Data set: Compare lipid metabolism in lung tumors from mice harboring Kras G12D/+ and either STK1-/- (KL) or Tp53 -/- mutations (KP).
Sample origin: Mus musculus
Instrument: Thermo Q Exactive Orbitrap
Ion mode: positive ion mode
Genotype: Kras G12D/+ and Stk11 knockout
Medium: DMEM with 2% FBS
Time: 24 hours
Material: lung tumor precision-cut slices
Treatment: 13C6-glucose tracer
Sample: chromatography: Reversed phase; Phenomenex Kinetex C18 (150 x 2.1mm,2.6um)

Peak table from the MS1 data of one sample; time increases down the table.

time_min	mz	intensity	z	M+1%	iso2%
15.00	1423.963	8.5e5	1	111	40
15.00	837.805	7.8e5	-	-	-
15.01	928.774	1.2e6	-	-	-
15.01	1441.993	8.9e5	1	51	-
15.06	901.727	6.1e6	1	68	-
15.06	706.597	2.6e6	1	58	25
15.06	1001.834	2.3e6	1	47	27
15.06	917.698	1.8e6	-	-	-
15.06	711.614	1.4e6	1	49	52
15.06	709.608	1.1e6	1	58	-
15.06	704.633	7.0e5	1	59	-
15.09	905.798	1.1e6	-	-	-
15.10	669.708	1.2e6	-	-	-
15.11	1531.393	1.3e6	1	129	100
15.11	653.703	8.5e5	-	-	-
15.11	662.734	7.7e5	-	-	-
15.12	666.698	3.1e6	1	49	99
15.12	670.711	2.6e6	1	38	74
15.12	658.671	2.1e6	1	37	-
15.12	646.681	1.7e6	1	47	-
15.12	662.684	1.4e6	1	62	-
15.12	709.692	1.2e6	1	45	-
15.12	928.804	1.2e6	-	-	-
15.12	644.674	1.2e6	-	-	-
15.12	1554.373	1.1e6	1	114	-
15.12	682.751	1.0e6	1	51	78
15.12	664.741	8.8e5	1	52	70
15.12	615.626	8.0e5	-	-	-
15.12	642.667	7.4e5	1	66	-
15.12	865.713	6.1e5	-	-	-
15.12	638.654	4.4e6	1	38	-
15.12	664.691	2.3e6	1	57	-
15.12	1300.282	2.2e6	1	96	52
15.12	648.687	2.0e6	1	52	-
15.12	640.661	1.7e6	1	36	-
15.12	654.707	1.3e6	1	62	66
15.12	678.738	9.7e5	1	62	99
15.12	660.727	9.4e5	-	-	-
15.12	674.725	8.8e5	1	60	109
15.12	688.600	7.0e5	1	50	-
15.13	636.647	5.6e6	1	43	-
15.13	652.700	2.0e6	-	-	-
15.13	1322.263	1.7e6	1	89	56
15.14	614.623	1.7e6	-	-	-
15.14	845.737	1.5e6	1	20	-
15.14	608.634	1.3e6	-	-	-
15.14	660.677	9.3e5	1	57	-
15.14	645.677	6.9e5	-	-	-
15.15	674.632	1.2e6	-	-	-
15.15	742.634	6.2e5	-	-	-
15.17	609.637	6.3e5	-	-	-
15.18	551.503	1.4e6	-	-	-
15.18	929.791	1.2e6	1	59	-
15.19	906.741	1.2e6	-	-	-
15.19	660.656	7.4e5	-	-	-
15.19	911.819	8.3e5	-	-	-
15.20	930.813	1.1e6	-	-	-
15.20	583.566	9.1e5	1	41	-
15.21	658.649	4.8e6	1	50	-
15.22	941.802	1.1e6	-	-	-
15.24	1467.006	2.0e6	1	84	44
15.24	852.645	9.7e5	1	48	25
15.24	942.824	7.5e5	-	-	-
15.24	565.555	7.5e5	-	-	-
15.24	620.634	6.4e5	-	-	-
15.25	830.663	6.7e6	1	55	19
15.25	905.756	6.3e6	1	71	-
15.25	846.694	3.3e6	1	54	21
15.25	955.773	1.6e6	-	-	-
15.25	1449.980	1.3e6	1	90	54
15.25	921.732	2.1e6	-	-	-
15.25	961.889	2.0e6	-	-	-
15.25	1471.962	9.6e5	1	73	-
15.25	849.705	8.7e5	1	68	43
15.26	909.811	1.2e6	1	58	-
15.26	931.815	7.7e5	-	-	-
15.28	634.650	6.6e6	1	51	-
15.29	674.608	1.4e6	1	52	-
15.29	721.589	6.5e5	-	-	-
15.29	1026.850	6.5e5	-	-	-
15.30	920.311	1.3e6	1	92	76
15.30	1002.850	1.2e6	-	-	-
15.30	694.597	8.0e5	1	40	-
15.31	956.863	8.7e5	-	-	-
15.32	962.892	1.3e6	-	-	-
15.32	856.680	6.7e5	1	60	-
15.33	859.794	7.9e5	-	-	-
15.33	1027.852	6.3e5	-	-	-
15.34	647.558	1.1e6	1	50	-
15.34	609.572	6.8e5	-	-	-
15.35	642.603	5.1e6	1	44	10
15.35	647.458	1.8e6	1	46	-
15.36	959.883	1.8e6	1	50	-
15.37	935.788	1.2e6	-	-	-
15.37	1350.372	1.2e6	-	-	-
15.37	1003.854	1.1e6	-	-	-
15.38	1351.373	1.7e6	-	-	-
15.38	1353.371	1.4e6	1	64	37
15.38	875.721	1.0e6	-	-	-
15.39	832.775	5.3e6	1	61	19
